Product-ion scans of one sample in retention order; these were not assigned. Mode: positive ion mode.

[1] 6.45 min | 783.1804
{"peaks": [[781.191,999],[783.187,810],[619.492,149],[625.413,145],[663.459,143],[223.064,111],[608.429,97],[184.075,93],[503.380,93],[118.060,86],[124.084,86],[354.351,86],[358.238,86],[284.815,84]]}

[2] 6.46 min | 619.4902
{"peaks": [[619.490,999],[339.250,162],[540.005,105],[343.223,92],[477.990,87],[617.473,87],[616.461,68],[245.937,44],[341.208,42],[455.988,36],[617.408,36],[558.010,36],[292.925,36],[475.997,35]]}

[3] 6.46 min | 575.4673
{"peaks": [[575.466,999],[433.330,753],[573.445,643],[561.493,214],[434.331,144],[300.251,136],[559.468,127],[303.226,115],[333.317,115],[190.907,107],[255.169,107],[282.276,107],[300.281,105],[197.156,102]]}

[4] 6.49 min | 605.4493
{"peaks": [[605.449,999],[603.434,562],[603.538,315],[602.485,275],[603.499,231],[459.338,201],[335.151,149],[187.030,124],[206.892,121],[602.422,119],[558.498,105],[131.092,103],[235.980,103],[131.009,93]]}

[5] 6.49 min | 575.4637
{"peaks": [[575.464,999],[573.450,556],[433.332,427],[295.226,330],[303.232,255],[539.400,194],[213.184,175],[573.316,171],[461.401,168],[573.502,165],[434.318,149],[294.207,142],[559.465,139],[502.457,133]]}

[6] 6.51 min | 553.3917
{"peaks": [[550.633,999],[551.636,430],[313.177,162],[80.948,73],[314.190,61],[508.481,59],[501.468,57],[159.122,54],[517.457,54],[121.105,51],[297.240,50],[279.242,47],[551.182,47],[188.139,46]]}

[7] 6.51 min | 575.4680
{"peaks": [[575.464,999],[573.465,346],[539.408,273],[561.481,223],[120.091,167],[125.098,148],[573.391,134],[123.116,128],[85.097,126],[213.021,123],[295.226,112],[573.419,112],[218.004,109],[193.110,103]]}

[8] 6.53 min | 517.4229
{"peaks": [[517.425,999],[190.903,122],[418.022,120],[379.237,115],[341.189,108],[347.187,96],[451.306,89],[515.335,89],[311.153,86],[500.309,86],[515.294,86],[502.490,84],[175.049,82],[153.067,79]]}

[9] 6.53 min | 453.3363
{"peaks": [[453.337,999],[187.036,467],[297.127,145],[186.920,109],[145.098,92],[162.911,92],[167.069,87],[187.891,84],[265.177,78],[393.998,76],[436.413,76],[188.041,73],[318.792,73],[187.003,70]]}

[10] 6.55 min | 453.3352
{"peaks": [[453.336,999],[187.039,720],[188.040,128],[99.045,68],[284.807,61],[137.058,57],[361.161,51],[395.209,44],[81.071,42],[177.127,39],[263.140,39],[318.795,39],[282.825,37],[436.418,35]]}

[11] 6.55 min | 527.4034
{"peaks": [[527.403,999],[190.902,124],[225.981,116],[489.468,105],[525.275,102],[90.980,96],[124.093,89],[158.963,87],[485.371,76],[324.809,74],[258.007,72],[218.922,70],[345.229,70],[208.921,68]]}

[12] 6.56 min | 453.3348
{"peaks": [[453.336,999],[187.038,766],[188.043,63],[451.261,41],[284.809,41],[205.052,40],[135.120,28],[184.954,27],[117.959,24],[138.140,21],[409.783,21],[149.042,21],[181.165,20],[412.987,20]]}

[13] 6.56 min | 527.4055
{"peaks": [[527.407,999],[80.948,141],[202.992,101],[325.225,90],[208.914,80],[446.703,80],[311.148,78],[471.458,78],[225.880,76],[524.607,76],[173.020,74],[190.888,74],[365.027,69],[385.989,67]]}

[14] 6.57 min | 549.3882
{"peaks": [[549.390,999],[185.187,168],[363.346,158],[530.468,133],[264.854,130],[342.781,130],[298.346,120],[131.084,117],[303.970,117],[513.366,117],[547.474,117],[163.152,114],[368.067,114],[259.047,107]]}

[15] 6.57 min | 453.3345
{"peaks": [[453.335,999],[187.038,819],[188.042,63],[189.043,53],[284.821,51],[451.354,45],[184.131,40],[205.047,38],[359.286,32],[310.316,29],[222.839,28],[305.104,28],[205.018,23],[82.943,23]]}

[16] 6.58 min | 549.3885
{"peaks": [[547.466,999],[547.412,600],[265.892,460],[223.146,390],[276.051,390],[546.446,380],[128.066,370],[157.106,350],[247.092,350],[119.086,330],[283.206,330],[283.290,330],[402.417,320],[473.861,300]]}

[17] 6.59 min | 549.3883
{"peaks": [[549.393,999],[547.438,438],[458.355,327],[431.348,315],[298.352,286],[337.286,240],[190.904,228],[307.253,228],[261.165,222],[311.314,222],[546.450,222],[148.090,216],[198.142,210],[546.487,210]]}

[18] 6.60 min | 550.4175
{"peaks": [[550.411,999],[547.459,884],[80.947,482],[111.122,469],[173.135,455],[197.132,449],[236.162,408],[187.151,401],[145.100,360],[499.456,326],[201.174,320],[241.032,306],[238.172,292],[295.234,285]]}

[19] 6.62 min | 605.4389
{"peaks": [[603.502,999],[603.446,883],[602.481,592],[244.841,204],[601.493,165],[137.060,161],[82.944,142],[602.665,138],[162.910,131],[580.958,131],[435.909,127],[568.303,127],[460.329,119],[267.127,111]]}

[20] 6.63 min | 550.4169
{"peaks": [[550.417,999],[458.354,915],[119.085,317],[213.166,294],[173.131,265],[185.137,265],[459.360,257],[159.119,218],[199.148,207],[146.110,202],[163.112,184],[265.199,176],[507.476,165],[548.505,152]]}

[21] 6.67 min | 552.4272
{"peaks": [[550.629,999],[95.088,135],[458.357,110],[550.421,99],[460.365,94],[498.389,90],[533.488,79],[507.482,78],[298.346,75],[499.457,74],[517.477,67],[223.150,64],[211.152,62],[385.995,62]]}

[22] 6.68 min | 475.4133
{"peaks": [[475.415,999],[259.120,125],[175.033,109],[363.173,106],[317.851,103],[378.182,98],[82.945,95],[408.355,95],[139.042,93],[80.944,90],[265.025,90],[208.134,87],[316.848,87],[410.764,87]]}

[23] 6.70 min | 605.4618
{"peaks": [[603.437,999],[603.505,428],[603.543,319],[602.539,314],[267.129,273],[602.490,247],[246.220,242],[225.185,196],[323.195,196],[153.023,185],[490.262,185],[352.798,180],[286.820,170],[293.251,170]]}

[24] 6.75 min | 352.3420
{"peaks": [[352.340,999],[329.325,997],[119.091,212],[330.325,194],[311.317,187],[83.085,177],[75.031,162],[99.060,127],[249.269,122],[309.300,110],[80.949,102],[179.109,102],[155.003,97],[246.230,97]]}

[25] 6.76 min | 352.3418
{"peaks": [[329.327,999],[330.329,280],[352.340,267],[145.112,169],[311.323,128],[99.064,126],[91.056,104],[292.879,104],[257.131,91],[75.027,89],[127.096,85],[195.040,85],[307.190,85],[101.075,82]]}

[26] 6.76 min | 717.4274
{"peaks": [[497.279,999],[717.432,623],[498.286,339],[378.730,228],[284.813,188],[459.390,166],[673.092,151],[639.394,145],[512.998,136],[314.906,130],[549.496,130],[307.143,123],[373.101,123],[671.003,123]]}

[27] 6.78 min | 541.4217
{"peaks": [[541.422,999],[538.535,279],[282.281,145],[190.902,140],[206.889,134],[337.994,129],[522.966,119],[501.397,117],[256.259,112],[397.080,109],[298.940,107],[343.771,104],[208.909,99],[348.859,99]]}

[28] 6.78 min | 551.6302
{"peaks": [[551.630,999],[125.105,147],[340.781,134],[247.162,129],[311.321,114],[185.007,106],[216.920,104],[208.899,101],[530.973,96],[144.932,94],[482.965,83],[546.293,83],[516.085,81],[158.969,76]]}

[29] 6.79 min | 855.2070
{"peaks": [[855.208,999],[371.102,440],[299.061,213],[355.065,200],[373.100,196],[372.105,184],[358.068,155],[282.056,148],[445.130,132],[767.583,115],[853.249,110],[446.118,108],[342.018,105],[359.022,105]]}

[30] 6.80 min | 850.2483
{"peaks": [[355.069,999],[371.104,971],[445.123,448],[356.067,394],[299.058,315],[357.069,295],[429.091,267],[223.067,242],[359.030,191],[281.053,183],[267.004,169],[622.352,166],[373.109,163],[374.100,149]]}

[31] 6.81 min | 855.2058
{"peaks": [[855.206,999],[371.104,337],[355.069,267],[373.098,224],[372.105,216],[357.074,120],[356.068,111],[267.003,97],[358.080,90],[285.012,78],[430.084,74],[432.097,66],[447.121,62],[521.128,59]]}

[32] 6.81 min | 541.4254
{"peaks": [[541.420,999],[282.280,144],[206.901,111],[78.981,83],[352.844,76],[301.213,73],[190.901,71],[371.166,71],[158.963,68],[235.073,66],[538.349,66],[256.261,64],[284.298,64],[142.941,61]]}

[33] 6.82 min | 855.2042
{"peaks": [[855.209,999],[372.106,228],[355.076,201],[851.564,117],[373.109,110],[597.436,98],[223.063,89],[445.121,89],[341.013,81],[357.090,81],[375.112,74],[556.303,72],[299.120,70],[356.066,70]]}

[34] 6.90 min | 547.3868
{"peaks": [[511.412,999],[545.390,860],[142.932,389],[296.862,379],[436.996,379],[181.978,351],[446.956,351],[191.904,342],[323.187,342],[545.434,342],[302.850,333],[80.949,314],[147.000,305],[210.888,305]]}

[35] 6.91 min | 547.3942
{"peaks": [[511.397,999],[547.397,901],[221.026,728],[545.465,703],[191.903,654],[206.081,654],[293.171,518],[121.102,456],[482.254,444],[418.996,432],[458.359,432],[184.892,395],[259.120,395],[190.897,382]]}

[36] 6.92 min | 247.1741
{"peaks": [[124.088,999],[125.091,208],[206.140,168],[247.171,165],[182.001,66],[123.095,57],[207.153,55],[107.061,47],[80.944,44],[190.116,43],[165.114,40],[231.138,25]]}

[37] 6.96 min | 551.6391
{"peaks": [[551.633,999],[135.116,145],[142.936,129],[158.968,101],[197.138,81],[158.109,75],[183.120,75],[159.119,72],[461.369,72],[460.359,67],[202.175,60],[167.089,58],[362.256,56],[82.071,53]]}

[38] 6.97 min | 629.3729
{"peaks": [[629.378,999],[627.425,231],[216.940,208],[627.499,194],[511.419,184],[222.883,174],[373.112,154],[421.243,148],[568.453,148],[190.901,137],[334.856,134],[371.102,134],[464.819,134],[222.979,127]]}

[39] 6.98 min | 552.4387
{"peaks": [[550.631,999],[550.419,134],[552.433,126],[142.937,106],[298.347,51],[135.117,47],[216.923,47],[460.369,47],[550.264,44],[119.087,41],[158.966,38],[462.376,38],[550.575,38],[250.169,34]]}

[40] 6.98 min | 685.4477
{"peaks": [[685.439,999],[345.771,77],[385.053,74],[605.692,72],[481.983,69],[165.122,67],[349.015,62],[241.076,61],[397.179,59],[573.387,59],[450.189,58],[347.026,56],[538.972,56],[629.445,56]]}

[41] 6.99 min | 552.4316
{"peaks": [[550.629,999],[460.374,142],[142.935,86],[461.375,86],[123.118,71],[404.305,64],[298.342,59],[511.267,56],[80.948,54],[144.088,46],[223.149,46],[197.142,46],[145.101,44],[549.362,44]]}

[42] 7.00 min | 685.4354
{"peaks": [[685.438,999],[260.930,53],[625.429,49],[352.915,47],[429.981,45],[557.448,45],[296.802,44],[683.357,43],[123.041,42],[223.096,42],[394.265,42],[499.265,41],[197.094,37],[282.033,37]]}

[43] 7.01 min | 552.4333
{"peaks": [[550.632,999],[552.439,267],[460.370,249],[550.436,134],[298.348,69],[362.256,67],[175.151,65],[216.925,65],[294.203,55],[121.101,50],[531.572,48],[119.086,45],[269.236,45],[188.170,44]]}

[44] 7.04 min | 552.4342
{"peaks": [[550.629,999],[460.372,182],[247.146,102],[142.938,88],[461.378,77],[80.947,71],[209.132,71],[147.115,69],[190.902,61],[159.118,57],[162.981,55],[225.164,51],[549.610,51],[107.968,50]]}

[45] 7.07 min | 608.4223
{"peaks": [[608.422,999],[606.508,87],[605.523,75],[606.392,73],[606.478,70],[577.419,69],[190.897,66],[157.001,63],[238.908,63],[131.823,60],[326.868,60],[367.225,58],[175.999,57],[523.713,55]]}

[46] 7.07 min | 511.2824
{"peaks": [[142.941,999],[256.264,302],[253.266,236],[509.506,200],[299.308,180],[283.261,168],[468.799,168],[283.789,161],[120.989,155],[160.951,138],[199.961,114],[451.353,108],[178.927,105],[315.168,105]]}

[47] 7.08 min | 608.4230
{"peaks": [[608.423,999],[605.359,50],[393.154,45],[606.452,44],[605.500,41],[593.512,40],[605.447,38],[213.116,37],[465.281,34],[252.021,32],[313.862,32],[421.311,32],[278.813,31],[411.765,30]]}

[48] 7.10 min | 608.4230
{"peaks": [[608.421,999],[216.925,125],[164.918,110],[605.450,109],[437.217,107],[446.983,87],[317.772,83],[192.079,76],[380.862,76],[356.089,74],[606.382,71],[606.495,71],[443.232,69],[605.541,69]]}

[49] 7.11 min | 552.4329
{"peaks": [[550.632,999],[552.437,388],[460.373,347],[142.938,74],[461.367,55],[80.949,54],[209.132,47],[346.268,44],[511.282,44],[203.181,44],[119.088,40],[171.116,36],[214.176,34],[394.319,34]]}

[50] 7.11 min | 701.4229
{"peaks": [[645.363,999],[646.363,206],[647.368,135],[216.926,116],[555.438,111],[150.043,102],[296.006,97],[266.849,94],[262.873,92],[217.927,90],[226.959,90],[321.973,90],[519.297,90],[614.725,90]]}

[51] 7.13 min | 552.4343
{"peaks": [[550.630,999],[460.372,267],[552.436,259],[461.381,108],[185.133,72],[183.121,67],[159.119,66],[229.193,61],[184.892,55],[133.103,50],[197.129,49],[213.174,49],[511.282,47],[121.103,46]]}

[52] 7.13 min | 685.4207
{"peaks": [[216.929,999],[164.926,534],[569.391,398],[361.773,359],[482.970,359],[619.978,359],[653.548,359],[430.088,349],[447.213,349],[280.847,340],[682.412,340],[630.586,330],[208.912,320],[361.162,320]]}

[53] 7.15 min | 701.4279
{"peaks": [[645.369,999],[646.374,569],[647.372,227],[701.425,60],[297.094,58],[663.390,55],[431.087,51],[371.095,51],[82.945,46],[353.803,46],[226.958,42],[158.964,38],[299.143,38],[499.419,38]]}

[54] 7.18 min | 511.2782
{"peaks": [[142.940,999],[508.582,280],[283.262,220],[508.551,195],[509.252,184],[178.029,156],[216.915,145],[160.947,138],[466.992,135],[119.099,131],[451.161,131],[197.134,124],[509.508,124],[212.204,117]]}

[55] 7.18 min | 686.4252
{"peaks": [[167.067,999],[188.984,779],[516.819,760],[627.447,760],[206.899,739],[385.188,739],[184.888,699],[294.948,699],[107.972,679],[317.862,659],[178.108,620],[282.824,620],[439.042,580],[313.297,559]]}

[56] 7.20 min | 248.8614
{"peaks": [[124.087,999],[80.949,174],[165.112,136],[230.148,73],[125.092,69],[189.119,66],[247.165,55],[190.116,43]]}

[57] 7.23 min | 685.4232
{"peaks": [[573.954,999],[124.088,955],[482.807,933],[427.899,910],[179.001,866],[118.090,821],[450.990,821],[683.440,821],[282.829,777],[226.902,732],[472.869,732],[158.979,710],[280.950,710],[511.276,710]]}

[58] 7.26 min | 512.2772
{"peaks": [[142.938,999],[158.966,507],[216.931,453],[256.268,200],[279.992,195],[443.940,195],[187.992,185],[395.016,185],[315.187,180],[196.041,175],[80.946,171],[160.952,156],[509.377,151],[144.923,141]]}

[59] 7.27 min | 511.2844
{"peaks": [[142.939,999],[283.261,168],[509.586,149],[289.071,138],[174.995,130],[158.959,103],[315.177,103],[508.298,98],[190.902,95],[341.088,92],[168.896,90],[491.494,90],[144.934,87],[386.971,87]]}

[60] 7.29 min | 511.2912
{"peaks": [[142.940,999],[283.264,228],[216.924,206],[256.265,145],[158.968,131],[509.254,99],[190.904,91],[281.115,91],[301.178,91],[376.864,88],[453.940,88],[374.978,86],[217.929,80],[278.798,80]]}

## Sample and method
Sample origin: Homo sapiens
Instrument: maXis
Preparation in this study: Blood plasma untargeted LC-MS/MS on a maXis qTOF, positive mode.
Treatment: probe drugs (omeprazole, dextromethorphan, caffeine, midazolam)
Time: 000 min after dosing
Material: blood plasma
Method: LC-MS/MS positive mode maXis
Clinical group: before antibiotics
Title: INN - Drug Metabolism Blood
MassIVE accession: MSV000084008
